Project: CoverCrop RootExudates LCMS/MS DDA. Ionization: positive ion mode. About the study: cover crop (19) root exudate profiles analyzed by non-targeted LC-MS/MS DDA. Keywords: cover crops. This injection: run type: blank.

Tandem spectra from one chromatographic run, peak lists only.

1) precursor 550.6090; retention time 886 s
> 50 %	298.284
10–50 %	83.084 / 100.117 / 107.968 / 164.123 / 284.266 / 299.266 / 323.138 / 326.304 / 326.320 / 327.313 / 328.311 / 332.068 / 366.194 / 383.180 / 443.165

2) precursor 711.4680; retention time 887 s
> 50 %	692.168 / 711.459
10–50 %	147.047 / 161.015 / 194.119 / 255.973 / 309.070 / 321.094 / 333.160 / 352.978 / 354.007 / 371.167 / 374.262 / 415.211 / 453.150 / 466.313 / 544.322 / 665.578 / 678.516 / 698.103

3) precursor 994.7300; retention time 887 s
> 50 %	994.726
10–50 %	271.023 / 352.715 / 540.013 / 666.396 / 730.738 / 742.828 / 757.526 / 794.997 / 908.981 / 951.785
≤ 10 %	385.196 / 499.095 / 727.523 / 867.458

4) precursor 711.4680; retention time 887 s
> 50 %	711.470
10–50 %	201.130 / 699.421
≤ 10 %	112.087 / 157.131 / 205.076 / 223.873 / 251.200 / 348.064 / 564.369 / 621.360 / 630.718 / 639.440 / 673.483

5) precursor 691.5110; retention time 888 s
> 50 %	691.519
10–50 %	175.046 / 465.312
≤ 10 %	151.083 / 205.142 / 271.922 / 284.984 / 365.238 / 385.208 / 399.202 / 415.928 / 417.217 / 438.321 / 438.784 / 500.452 / 524.980 / 544.505 / 560.461 / 647.595 / 651.577 / 656.531

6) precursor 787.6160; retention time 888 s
> 50 %	787.627
10–50 %	405.361 / 473.225 / 759.075
≤ 10 %	115.038 / 175.135 / 218.914 / 369.370 / 374.312 / 426.112 / 508.471 / 598.887 / 599.553 / 643.135 / 712.629 / 746.962 / 769.657 / 770.612 / 771.526

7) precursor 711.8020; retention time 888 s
> 50 %	153.083 / 283.118 / 323.146 / 367.069 / 377.149 / 467.804 / 471.243 / 481.331 / 554.420 / 623.897 / 693.503 / 694.702

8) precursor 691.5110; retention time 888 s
> 50 %	123.129 / 221.193 / 287.083 / 352.333 / 353.261 / 354.286 / 438.271 / 473.447 / 482.176 / 512.394 / 530.393 / 555.440 / 559.466

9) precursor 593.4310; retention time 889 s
> 50 %	89.063 / 99.097 / 551.422 / 593.428
10–50 %	133.086 / 221.084 / 339.189 / 355.067 / 378.276 / 381.068 / 399.166 / 552.947 / 582.374 / 582.591

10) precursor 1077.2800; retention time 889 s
> 50 %	1077.265
≤ 10 %	177.049 / 359.084 / 430.077 / 433.074 / 447.111 / 505.099 / 521.133 / 587.773 / 628.504 / 698.461 / 712.367 / 714.151 / 723.785 / 725.463 / 766.668 / 771.926 / 798.542 / 827.304 / 828.284 / 833.051 / 839.533 / 898.170 / 928.969 / 1043.255

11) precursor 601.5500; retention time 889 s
> 50 %	107.971 / 186.126 / 215.133 / 400.252 / 508.327 / 556.436 / 560.500
10–50 %	154.968 / 274.065 / 374.987 / 390.941 / 509.348

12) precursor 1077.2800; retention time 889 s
> 50 %	1077.268
≤ 10 %	356.294 / 358.067 / 371.097 / 372.097 / 373.092 / 374.120 / 415.206 / 446.126 / 448.127 / 505.109 / 506.108 / 549.758 / 594.417 / 640.506 / 705.393 / 817.064 / 847.425 / 926.042 / 993.563 / 1062.840

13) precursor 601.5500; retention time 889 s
> 50 %	601.559
10–50 %	505.309 / 555.376 / 561.420
≤ 10 %	189.167 / 194.077 / 279.104 / 323.195 / 397.680 / 412.994 / 449.253 / 452.965 / 472.414 / 474.209 / 481.276 / 555.480 / 590.168

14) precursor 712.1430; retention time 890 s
> 50 %	712.152
≤ 10 %	94.077 / 95.083 / 157.124 / 226.946 / 447.278 / 525.844 / 544.318 / 590.371 / 602.493 / 639.570 / 671.371 / 701.966

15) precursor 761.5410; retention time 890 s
> 50 %	761.531
10–50 %	222.089 / 281.052 / 282.068 / 283.046 / 298.103 / 358.072 / 372.100 / 431.114 / 461.165 / 477.021 / 504.102 / 505.077 / 506.104 / 507.091 / 576.521 / 626.211 / 670.467 / 755.334
≤ 10 %	334.395 / 356.079 / 357.069 / 387.131 / 419.040 / 431.096 / 505.092 / 715.300 / 748.203

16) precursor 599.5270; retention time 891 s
> 50 %	133.085 / 287.129
10–50 %	89.065 / 115.965 / 149.062 / 177.109 / 177.122 / 325.291 / 327.207 / 415.255 / 508.312 / 508.344 / 535.096 / 558.396 / 559.454 / 570.327 / 572.128 / 581.536 / 583.504

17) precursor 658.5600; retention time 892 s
> 50 %	265.177 / 327.240 / 658.554
10–50 %	89.061 / 175.094 / 309.099 / 399.327 / 402.341 / 405.046 / 491.259 / 503.299 / 504.290 / 525.535 / 574.491 / 585.388 / 607.464

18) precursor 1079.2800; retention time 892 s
> 50 %	212.140 / 430.079 / 673.112 / 995.624 / 1076.688 / 1077.195

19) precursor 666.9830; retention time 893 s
> 50 %	187.167 / 249.083 / 293.078 / 311.305 / 338.947 / 455.389 / 626.426
10–50 %	139.151 / 371.142 / 413.049 / 489.965 / 541.144 / 546.391 / 622.415 / 639.349 / 665.447

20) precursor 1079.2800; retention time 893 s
> 50 %	1079.269
≤ 10 %	80.946 / 284.055 / 429.358 / 455.766 / 671.289 / 712.820 / 977.699 / 978.993 / 982.965 / 1001.179 / 1005.617

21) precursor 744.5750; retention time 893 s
> 50 %	744.571
10–50 %	175.137 / 549.279
≤ 10 %	90.974 / 278.170 / 290.205 / 313.153 / 365.096 / 450.957 / 517.363 / 573.454 / 573.469 / 632.533 / 653.013 / 710.929 / 711.978

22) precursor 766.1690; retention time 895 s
> 50 %	766.178
≤ 10 %	221.083 / 266.170 / 269.150 / 298.283 / 351.018 / 351.039 / 387.236 / 467.371 / 503.114 / 553.805 / 578.056 / 630.909 / 692.573 / 707.553 / 729.593 / 756.022

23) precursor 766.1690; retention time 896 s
> 50 %	109.106 / 563.410 / 766.158
10–50 %	186.130 / 285.984 / 429.062 / 449.945 / 503.128 / 504.109 / 599.456 / 601.533 / 642.946 / 644.473 / 661.474 / 677.469 / 681.444 / 727.004 / 728.503 / 745.507 / 764.484

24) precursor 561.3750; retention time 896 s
> 50 %	147.004 / 477.205 / 519.430 / 519.510
10–50 %	399.191 / 439.807 / 456.246 / 520.451

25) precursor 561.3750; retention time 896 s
> 50 %	149.131 / 173.061 / 225.117 / 284.102 / 301.128 / 341.116 / 375.357 / 439.808 / 450.274 / 452.960 / 517.297 / 519.984 / 520.440
10–50 %	372.841

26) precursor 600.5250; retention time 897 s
> 50 %	89.059 / 107.965 / 171.000 / 177.110 / 178.182 / 189.082 / 258.813 / 380.108 / 395.228 / 415.268 / 416.249 / 443.264 / 480.326 / 509.355 / 526.344 / 543.517 / 565.367

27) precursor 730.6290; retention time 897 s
> 50 %	730.636
10–50 %	422.044 / 545.152 / 648.961 / 657.536 / 670.602 / 709.136
≤ 10 %	489.341 / 559.505 / 595.505 / 646.511 / 689.293 / 713.470

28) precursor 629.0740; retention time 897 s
> 50 %	133.087 / 178.115 / 291.192 / 327.214 / 447.283 / 471.360 / 515.474 / 529.449 / 602.326

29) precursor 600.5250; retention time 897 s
> 50 %	177.116 / 226.964 / 234.124 / 433.058 / 559.487 / 559.522
10–50 %	111.120 / 133.091 / 177.108 / 178.030 / 258.247 / 343.341 / 485.441 / 521.381 / 555.337 / 582.602 / 590.221

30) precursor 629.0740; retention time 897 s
> 50 %	123.041 / 388.241 / 416.276 / 447.289 / 474.217 / 474.932

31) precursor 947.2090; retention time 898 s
> 50 %	947.214
≤ 10 %	394.161 / 542.123 / 545.718 / 637.375 / 682.415 / 715.207 / 747.520 / 759.551 / 831.789 / 846.662 / 889.353 / 907.358

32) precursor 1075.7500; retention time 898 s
> 50 %	355.059 / 356.084 / 431.078 / 577.449 / 639.867 / 833.674 / 841.549 / 983.685

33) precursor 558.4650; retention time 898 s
> 50 %	219.070 / 271.047 / 279.268 / 501.468 / 516.976 / 541.530
10–50 %	279.103 / 287.123 / 386.222 / 465.157 / 483.231 / 548.219

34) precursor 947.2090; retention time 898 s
> 50 %	947.217
10–50 %	419.103 / 528.962 / 662.575 / 823.299
≤ 10 %	341.195 / 545.282 / 650.550 / 748.157 / 788.052 / 790.347 / 795.517 / 822.955 / 929.308

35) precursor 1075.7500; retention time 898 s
> 50 %	285.053 / 447.119 / 776.032 / 888.228 / 991.167 / 993.960 / 1012.720 / 1073.635
10–50 %	110.139 / 339.254 / 420.439 / 446.130 / 448.105 / 619.483 / 825.561 / 991.204

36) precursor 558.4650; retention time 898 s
> 50 %	109.108 / 217.144 / 407.854 / 433.239 / 517.469 / 522.307

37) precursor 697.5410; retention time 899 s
> 50 %	107.096 / 614.980
10–50 %	133.086 / 193.094 / 311.304 / 345.099 / 353.918 / 404.341 / 548.846 / 610.878 / 653.348 / 667.512

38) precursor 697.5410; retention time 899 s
> 50 %	303.113 / 311.283 / 661.912 / 680.618
10–50 %	479.458 / 492.370 / 599.499 / 657.596

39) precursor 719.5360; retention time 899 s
> 50 %	719.545
≤ 10 %	173.115 / 211.100 / 215.142 / 221.118 / 232.094 / 435.296 / 442.285 / 463.316 / 491.016 / 491.332 / 523.488 / 546.484 / 594.278 / 594.846 / 601.528 / 635.883 / 642.081

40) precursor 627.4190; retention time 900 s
> 50 %	177.108 / 180.108 / 197.118 / 273.185 / 287.084 / 303.144 / 322.012 / 353.224 / 359.090 / 377.189 / 380.243 / 412.202 / 553.851 / 574.887 / 586.348 / 586.982 / 593.387 / 603.408 / 612.915

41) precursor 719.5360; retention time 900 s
> 50 %	719.538
≤ 10 %	197.083 / 211.093 / 301.077 / 309.151 / 325.679 / 394.243 / 407.303 / 449.284 / 463.327 / 478.317 / 492.339 / 518.159 / 519.436 / 570.103 / 605.472 / 644.982 / 651.400 / 657.619 / 679.530 / 681.184

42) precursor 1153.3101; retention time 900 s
> 50 %	519.130 / 639.311 / 716.136 / 795.614 / 881.104 / 1001.492 / 1068.150

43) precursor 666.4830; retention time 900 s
> 50 %	253.086 / 343.888 / 361.107 / 369.231 / 407.319 / 581.305 / 592.382 / 593.518 / 630.392

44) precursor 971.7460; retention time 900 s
> 50 %	971.739
10–50 %	605.426 / 756.914
≤ 10 %	218.007 / 283.303 / 532.628 / 539.466 / 587.938 / 630.608 / 954.735

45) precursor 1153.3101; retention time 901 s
> 50 %	1153.294
≤ 10 %	355.072 / 419.303 / 623.631 / 693.504 / 712.891 / 815.800 / 957.150 / 1117.293 / 1132.894

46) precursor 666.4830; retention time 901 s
> 50 %	215.073 / 226.117 / 428.936 / 433.306 / 553.173 / 614.968 / 621.300 / 625.010 / 625.445

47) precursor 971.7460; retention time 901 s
> 50 %	469.755 / 593.381 / 689.587 / 719.011 / 764.940 / 937.019 / 947.742
10–50 %	247.050 / 795.203 / 886.643

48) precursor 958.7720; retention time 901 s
> 50 %	958.767
≤ 10 %	207.153 / 347.094 / 559.270 / 613.472 / 660.492 / 825.516 / 876.939 / 877.926 / 917.537 / 939.873

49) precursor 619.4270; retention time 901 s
> 50 %	175.124 / 288.156 / 399.178 / 480.532
10–50 %	150.140 / 211.091 / 253.142 / 257.037 / 331.857 / 464.381 / 480.760 / 538.978 / 601.567

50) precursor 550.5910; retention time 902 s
> 50 %	208.131 / 282.283 / 296.292 / 306.197 / 347.960 / 359.179 / 479.188 / 491.331 / 529.739

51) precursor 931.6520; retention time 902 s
> 50 %	931.660
10–50 %	479.323 / 501.314 / 515.326 / 525.345 / 592.536 / 612.865 / 629.488 / 734.714 / 735.549 / 773.628 / 789.626 / 797.692 / 808.985 / 824.061 / 871.738 / 897.794
